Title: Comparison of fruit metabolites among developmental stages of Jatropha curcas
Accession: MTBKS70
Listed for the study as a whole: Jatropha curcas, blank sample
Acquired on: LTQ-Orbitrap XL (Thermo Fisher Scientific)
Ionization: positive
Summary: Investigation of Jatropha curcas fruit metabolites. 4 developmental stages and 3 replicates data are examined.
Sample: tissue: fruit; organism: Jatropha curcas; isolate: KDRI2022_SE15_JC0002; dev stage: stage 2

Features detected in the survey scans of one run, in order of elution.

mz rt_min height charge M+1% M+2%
664.172 16.16 7.5e4 - - -
324.155 16.16 6.5e4 - - -
239.149 16.19 3.9e5 1 8 -
256.175 16.19 3.4e5 1 10 -
445.265 16.19 3.1e5 1 26 -
284.207 16.19 2.9e5 1 12 -
315.071 16.19 1.6e5 - - -
302.207 16.19 1.3e5 1 9 -
370.171 16.19 1.3e5 1 25 -
280.129 16.19 9.9e4 - - -
261.131 16.19 9.6e4 - - -
335.133 16.19 9.5e4 - - -
313.121 16.19 8.7e4 - - -
281.099 16.22 1.5e5 - - -
306.695 16.22 1.0e5 - - -
306.148 16.25 1.1e5 - - -
307.081 16.28 3.3e5 1 18 -
741.377 16.28 6.6e4 2 101 -
231.170 16.31 6.5e5 1 14 -
741.202 16.38 3.5e5 1 38 -
122.096 16.41 4.6e5 1 9 -
629.171 16.41 2.9e5 1 38 -
611.160 16.41 2.3e5 1 26 -
105.070 16.41 1.4e5 - - -
449.107 16.41 9.4e4 - - -
373.113 16.41 7.6e4 - - -
345.144 16.41 7.2e4 - - -
253.118 16.44 6.6e5 1 14 -
323.039 16.44 4.8e5 1 15 -
986.204 16.44 2.9e5 1 51 13
555.055 16.44 2.8e5 1 23 -
507.074 16.44 1.9e5 1 24 -
282.536 16.44 1.9e5 2 23 -
485.092 16.44 1.8e5 1 16 -
509.050 16.44 1.7e5 1 25 -
474.173 16.44 1.5e5 - - -
1052.457 16.44 1.5e5 2 82 -
153.018 16.44 1.0e5 - - -
467.081 16.44 9.6e4 1 21 -
523.048 16.44 8.6e4 - - -
